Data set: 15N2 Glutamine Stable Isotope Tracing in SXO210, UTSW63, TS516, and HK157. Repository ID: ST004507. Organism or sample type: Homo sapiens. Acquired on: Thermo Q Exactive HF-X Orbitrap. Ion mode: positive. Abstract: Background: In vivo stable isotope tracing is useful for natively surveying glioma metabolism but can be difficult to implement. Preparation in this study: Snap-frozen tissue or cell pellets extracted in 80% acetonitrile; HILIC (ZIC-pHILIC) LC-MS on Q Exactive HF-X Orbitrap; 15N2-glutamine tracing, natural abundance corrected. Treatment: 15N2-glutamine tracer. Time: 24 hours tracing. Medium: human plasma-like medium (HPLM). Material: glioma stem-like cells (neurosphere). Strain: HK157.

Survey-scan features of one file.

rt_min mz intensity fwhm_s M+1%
1.78 96.044 1.0e5 7 -
1.78 210.156 9.4e4 13 -
1.78 528.999 6.7e4 8 -
1.78 111.080 6.3e4 14 -
1.78 454.291 6.0e4 10 -
1.78 119.085 5.0e4 15 -
1.80 132.101 4.6e5 8 -
1.80 173.078 4.3e5 6 -
1.80 227.175 1.4e5 13 -
1.80 130.086 1.2e5 14 -
1.80 111.055 9.6e4 26 -
1.80 583.322 7.7e4 14 -
1.80 144.982 7.5e4 5 -
1.80 300.860 7.5e4 21 -
1.80 131.085 6.4e4 8 -
1.80 76.058 5.2e4 9 -
1.82 282.145 3.9e5 10 18
1.82 332.440 3.2e5 13 -
1.82 147.055 1.9e5 8 -
1.82 332.367 1.2e5 14 -
1.82 110.096 9.5e4 13 -
1.82 244.119 9.1e4 6 -
1.82 792.552 6.6e4 10 -
1.82 361.272 6.3e4 11 -
1.82 176.875 5.9e4 8 -
1.82 77.622 5.6e4 13 -
1.82 145.097 5.1e4 11 -
1.84 332.319 4.7e5 19 -
1.84 213.098 2.3e5 19 -
1.84 86.060 1.6e5 14 -
1.84 301.211 1.1e5 5 -
1.84 214.035 8.9e4 10 -
1.84 398.398 6.7e4 6 -
1.84 131.117 6.1e4 8 -
1.84 172.152 6.0e4 11 -
1.84 84.081 5.8e4 18 -
1.84 284.294 5.7e4 15 -
1.84 242.174 5.1e4 6 -
1.84 100.112 4.3e4 7 -
1.86 306.263 2.1e5 15 -
1.86 244.226 2.0e5 6 -
1.86 302.304 8.0e4 19 -
1.86 216.122 6.0e4 5 -
1.86 125.107 5.9e4 16 -
1.86 792.493 4.6e4 13 -
1.88 252.156 4.1e5 5 -
1.88 284.330 3.7e5 28 25
1.88 202.107 3.4e5 8 -
1.88 153.063 2.7e5 6 -
1.88 184.169 2.4e5 5 -
1.88 104.070 1.8e5 9 -
1.88 332.349 1.5e5 7 -
1.88 149.132 1.5e5 3 -
1.88 187.143 1.4e5 6 -
1.88 76.073 1.3e5 31 -
1.88 372.346 9.4e4 32 -
1.88 105.042 8.9e4 24 -
1.88 318.279 8.4e4 13 -
1.88 256.299 6.0e4 12 -
1.88 194.117 4.8e4 13 -
1.90 348.325 3.1e5 14 22
1.90 312.325 2.0e5 14 -
1.90 362.253 1.5e5 5 -
1.90 188.128 1.4e5 5 -
1.90 314.341 1.4e5 14 -
1.90 170.117 1.2e5 13 -
1.90 169.133 6.5e4 8 -
1.90 375.161 5.8e4 11 -
1.90 170.153 5.8e4 7 -
1.90 260.185 5.6e4 6 -
1.90 402.356 5.4e4 7 -
1.90 824.554 5.3e4 9 -
1.90 402.178 5.2e4 16 -
1.90 300.325 4.9e4 15 -
1.90 246.242 4.5e4 9 -
1.92 125.071 1.5e5 6 -
1.92 526.312 1.4e5 7 -
1.92 304.328 1.2e5 26 -
1.92 231.169 9.4e4 6 -
1.92 113.070 8.6e4 15 -
1.92 248.058 8.3e4 16 -
1.92 770.507 8.0e4 17 -
1.92 408.307 8.0e4 14 -
1.92 604.536 6.5e4 15 -
1.92 128.070 6.4e4 14 -
1.92 755.536 4.6e4 16 -
1.94 171.112 3.8e5 84 -
1.94 124.052 1.4e5 3 -
1.94 97.039 1.3e5 6 -
1.94 424.281 1.2e5 16 -
1.94 725.555 8.7e4 7 -
1.94 799.541 7.5e4 14 -
1.94 836.540 7.2e4 15 -
1.94 812.540 6.7e4 19 -
1.94 119.060 5.3e4 8 -
1.94 250.177 5.2e4 20 -
1.94 213.195 5.1e4 33 -
1.94 212.175 4.5e4 12 -
1.95 302.283 1.3e5 18 -
1.95 838.557 1.1e5 16 -
1.95 286.309 5.9e4 51 -
1.97 118.122 3.0e5 67 -
1.97 226.190 1.3e5 50 -
1.97 123.052 9.9e4 8 -
1.97 123.079 6.6e4 39 -
1.97 523.244 5.5e4 8 -
1.99 606.551 5.8e4 10 -
1.99 813.543 5.1e4 14 -
1.99 444.378 3.7e4 19 -
1.99 184.144 3.4e4 16 -
1.99 94.065 2.7e4 8 -
2.01 304.311 1.7e5 49 -
2.01 798.539 1.3e5 17 -
2.01 262.110 5.0e4 9 -
2.01 214.252 4.0e4 10 -
2.01 578.520 3.2e4 5 -
2.01 237.115 2.8e4 22 -
2.01 658.583 2.7e4 13 -
2.03 97.076 1.0e5 45 -
2.03 96.044 4.6e4 27 -
2.03 372.099 4.6e4 10 -
2.03 864.569 4.2e4 9 -
2.05 91.054 4.0e5 12 -
2.05 209.012 9.8e4 116 -
2.05 130.050 3.8e4 22 -
2.05 213.159 3.7e4 26 -
2.05 75.067 3.6e4 7 -
2.05 137.045 3.3e4 28 -
2.05 235.079 2.8e4 23 -
2.05 181.158 2.6e4 12 -
2.07 223.117 5.1e4 14 -
2.07 502.314 4.1e4 27 -
2.07 745.591 3.1e4 16 -
2.07 277.190 3.0e4 16 -
2.07 304.261 2.5e4 8 -
2.09 207.017 2.8e5 141 -
2.09 419.268 1.4e5 20 -
2.09 123.058 7.8e4 12 -
2.09 245.193 3.8e4 8 -
2.09 123.059 3.2e4 5 -
2.09 705.523 2.7e4 9 -
2.11 104.992 7.8e4 16 -
2.11 430.086 5.6e4 55 -
2.11 256.262 5.6e4 14 -
2.11 270.102 5.0e4 23 -
2.11 393.027 4.6e4 87 -
2.11 115.050 3.7e4 15 -
2.11 93.070 3.3e4 23 -
2.11 116.107 2.8e4 8 -
2.13 170.128 3.3e5 97 -
2.13 214.983 8.8e4 33 -
2.13 128.953 7.8e4 8 -
2.13 393.185 6.6e4 23 -
2.13 836.612 4.4e4 12 -
2.13 135.101 4.0e4 22 -
2.13 653.548 3.4e4 15 -
2.13 763.596 3.2e4 21 -
2.13 175.148 2.5e4 10 -
2.15 82.052 5.0e4 111 -
2.15 755.575 3.5e4 43 -
2.17 167.092 2.1e5 48 -
2.17 295.102 7.3e4 27 -
2.17 224.841 6.2e4 16 -
2.17 178.986 3.6e4 35 -
2.17 352.320 3.5e4 12 -
2.17 112.075 3.4e4 23 -
2.17 98.096 2.7e4 15 -
2.17 372.346 2.6e4 12 -
2.19 393.157 6.4e4 15 -
2.19 138.066 5.2e4 25 -
2.19 814.629 3.7e4 7 -
2.19 137.058 3.6e4 14 -
2.19 415.210 3.3e4 13 -
2.19 813.681 3.2e4 17 -
2.19 154.086 3.1e4 14 -
2.19 318.299 3.1e4 15 -
2.19 88.021 2.7e4 15 -
2.21 172.096 5.1e4 23 -
2.21 383.216 3.0e4 24 -
2.23 332.220 7.4e4 27 -
2.23 304.203 6.2e4 16 -
2.23 165.991 4.2e4 16 -
2.23 114.055 2.7e4 7 -
2.23 772.619 2.3e4 14 -
2.23 486.292 2.3e4 16 -
2.25 91.054 3.1e5 111 -
2.25 251.053 2.4e4 10 -
2.26 118.122 2.6e5 5 -
2.26 208.934 3.2e4 34 -
2.26 193.158 3.0e4 27 -
2.28 663.450 5.6e4 7 -
2.28 181.993 4.4e4 29 -
2.28 393.316 4.2e4 23 -
2.30 193.001 1.7e5 126 -
2.30 224.908 4.8e4 67 -
2.30 128.107 4.3e4 13 -
2.30 75.067 3.8e4 15 -
2.30 222.083 3.5e4 57 -
2.30 284.989 3.4e4 110 -
2.30 252.048 3.4e4 34 -
2.30 354.336 3.2e4 12 -
2.30 114.893 2.9e4 6 -
2.30 254.210 2.8e4 12 -
2.32 268.299 2.8e4 12 -
2.34 304.289 8.1e4 6 -
2.34 139.987 6.7e4 63 -
2.34 284.294 5.6e4 27 -
2.34 228.231 4.5e4 33 -
2.34 248.034 3.9e4 16 -
2.34 702.540 3.5e4 19 -
2.34 725.529 3.2e4 28 -
2.34 275.026 2.9e4 6 -
2.36 395.178 1.4e5 86 -
2.36 431.084 4.2e4 10 -
2.36 705.580 3.0e4 26 -
2.36 395.398 2.8e4 19 -
2.36 796.582 2.5e4 14 -
2.38 75.043 4.2e4 7 -
2.38 393.030 4.0e4 12 -
2.38 200.967 3.7e4 44 -
2.38 114.055 3.1e4 42 -
2.38 156.138 2.9e4 16 -
2.40 216.979 3.5e4 71 -
2.40 430.388 2.7e4 10 -
2.42 130.086 1.5e5 33 -
2.42 332.319 8.9e4 19 -
2.42 415.210 3.7e4 39 -
2.42 98.060 3.2e4 49 -
2.42 318.279 3.1e4 12 -
2.42 137.058 2.9e4 12 -
2.44 320.293 1.0e5 85 -
2.44 76.039 5.2e4 6 -
2.44 102.055 4.2e4 17 -
2.44 257.999 3.1e4 30 -
2.46 93.021 4.7e4 6 -
2.46 368.062 4.1e4 58 -
2.46 166.086 3.2e4 12 -
2.46 124.039 2.9e4 20 -
2.48 332.321 6.6e4 7 -
2.48 242.077 5.6e4 136 -
2.48 523.243 3.1e4 13 -
2.48 227.211 2.9e4 22 -
2.48 304.286 2.9e4 8 -
2.48 313.328 2.6e4 8 -
2.48 438.377 2.4e4 6 -
2.50 153.063 1.5e5 16 -
2.50 98.292 3.3e4 84 -
2.50 448.115 2.8e4 16 -
2.50 372.346 2.6e4 9 -
2.50 94.065 2.5e4 6 -
2.50 225.962 2.5e4 14 -
2.52 148.096 1.6e5 27 -
2.52 214.035 5.2e4 8 -
2.52 306.973 2.9e4 21 -
2.52 748.524 2.8e4 16 -
2.52 130.049 2.7e4 41 -
2.52 310.309 2.6e4 21 -
2.54 146.980 3.0e5 6 -
2.54 240.143 3.1e4 26 -
2.56 158.173 2.6e4 9 -
2.56 193.133 2.5e4 34 -
2.58 393.192 4.6e4 35 -
2.58 332.445 4.6e4 14 -
2.58 356.066 3.4e4 24 -
2.58 233.914 3.3e4 10 -
2.58 334.010 2.9e4 7 -
2.58 237.195 2.8e4 91 -
2.58 302.283 2.8e4 29 -
2.58 322.076 2.5e4 9 -
2.60 154.946 5.2e4 14 -
2.60 117.065 3.8e4 43 -
2.60 98.071 2.3e4 28 -
2.60 132.076 2.3e4 19 -
2.61 152.948 1.1e5 13 -
2.61 393.188 8.6e4 58 -
2.61 194.997 7.6e4 137 -
2.61 304.310 7.0e4 15 -
2.61 168.922 5.8e4 11 -
2.61 170.920 3.1e4 11 -
2.61 212.101 3.1e4 17 -
2.61 173.078 2.8e4 28 -
2.63 776.555 2.7e4 18 -
2.63 824.553 2.6e4 9 -
2.63 223.080 2.4e4 13 -
2.65 223.117 1.0e5 40 -
2.65 250.093 3.1e4 60 -
2.67 259.128 6.3e4 28 -
2.67 349.182 6.2e4 56 -
2.67 304.203 3.4e4 16 -
2.69 101.071 1.6e5 99 -
2.69 244.263 6.0e4 76 -
2.69 109.076 3.3e4 13 -
2.69 431.127 3.0e4 54 -
2.69 124.075 2.8e4 12 -
2.69 372.100 2.3e4 21 -
2.71 152.070 1.7e5 12 -
2.73 393.031 4.5e4 16 -
2.73 208.020 2.8e4 16 -
2.73 207.158 2.5e4 19 -
2.75 245.099 3.1e5 39 10
2.75 157.169 2.0e5 188 -
2.75 355.062 1.3e5 41 -
2.75 158.081 4.4e4 47 -
2.75 72.044 4.1e4 11 -
2.75 246.962 3.5e4 25 -
2.75 419.770 2.5e4 9 -
2.77 134.060 6.3e4 29 -
2.77 89.115 3.3e4 34 -
2.77 663.451 3.1e4 23 -
2.77 262.936 3.0e4 21 -
2.77 139.047 2.9e4 7 -
2.79 168.065 9.7e4 15 -
2.79 393.158 7.0e4 55 -
2.79 261.072 7.0e4 34 -
2.79 124.087 5.2e4 18 -
2.79 304.289 4.9e4 19 -
2.79 753.559 3.7e4 23 -
2.79 206.066 3.3e4 49 -
2.79 718.572 3.2e4 27 -
2.79 167.106 2.6e4 14 -
2.81 224.841 4.4e4 15 -
2.81 778.571 2.9e4 64 -
2.83 106.086 8.6e4 23 -
2.83 782.601 3.4e4 16 -
2.83 731.604 2.5e4 14 -
2.85 212.101 2.9e4 15 -
2.85 502.314 2.6e4 9 -
2.85 725.554 2.4e4 32 -
2.87 170.128 3.3e5 29 -
2.87 152.070 2.0e5 15 9
2.87 393.160 6.1e4 41 -
2.87 132.065 6.1e4 41 -
2.87 150.055 5.6e4 21 -
2.87 169.001 2.5e4 37 -
2.87 166.097 2.4e4 13 -
2.89 122.081 4.5e5 79 -
2.89 99.055 2.1e5 123 -
2.89 97.065 2.4e4 35 -
2.89 332.346 2.4e4 6 -
2.91 116.070 8.6e4 39 -
2.91 215.125 3.0e4 23 -
2.91 118.068 2.9e4 7 -
2.91 124.039 2.7e4 41 -
2.91 741.527 2.7e4 8 -
2.91 172.133 2.6e4 9 -
2.91 341.304 2.6e4 21 -
2.91 419.314 2.5e4 13 -
2.93 176.091 3.3e4 20 -
2.93 140.107 2.8e4 21 -
2.95 228.268 3.9e4 48 -
2.95 227.211 2.7e4 25 -
2.95 163.148 2.7e4 22 -
2.95 129.102 2.7e4 42 -
2.95 250.987 2.7e4 50 -
2.96 192.138 3.0e4 53 -
2.96 237.115 3.0e4 63 -
2.96 119.085 2.5e4 15 -
2.98 236.017 3.0e4 25 -
2.98 167.154 2.4e4 44 -
3.00 74.097 8.9e4 71 -
3.00 332.343 4.2e4 11 -
3.00 231.069 2.9e4 22 -
3.00 240.882 2.8e4 16 -
3.00 143.081 2.6e4 26 -
3.00 166.086 2.5e4 14 -
3.00 230.998 2.4e4 19 -
3.02 171.112 4.3e5 20 -
3.02 89.079 4.9e4 97 -
3.02 126.091 4.5e4 13 -
3.02 131.117 4.1e4 61 -
3.02 116.107 3.1e4 60 -
3.02 332.444 2.8e4 67 -
3.04 224.839 5.3e4 20 -
3.04 127.061 4.4e4 14 -
3.04 251.991 2.6e4 33 -
3.04 121.101 2.4e4 40 -
3.10 153.063 2.2e5 36 -
3.10 226.190 1.2e5 128 -
3.10 263.095 6.0e4 33 -
3.10 258.278 3.1e4 58 -
3.10 139.123 3.0e4 64 -
3.10 173.078 2.9e4 14 -
3.10 240.206 2.9e4 15 -
3.10 216.941 2.7e4 8 -
3.12 198.079 3.6e5 26 8
3.12 236.034 5.6e4 30 -
3.12 128.070 3.8e4 93 -
3.12 212.089 3.4e4 37 -
3.12 230.997 2.8e4 90 -
3.12 285.093 2.8e4 97 -
3.12 230.988 2.7e4 22 -
3.12 163.148 2.7e4 9 -
3.14 725.529 2.5e4 29 -
3.14 755.575 2.3e4 32 -
3.16 118.061 2.2e5 46 -
3.16 224.837 5.1e4 18 -
3.16 187.126 3.9e4 11 -
3.16 231.055 3.5e4 16 -
3.16 98.096 3.0e4 69 -
3.16 838.557 2.3e4 75 -
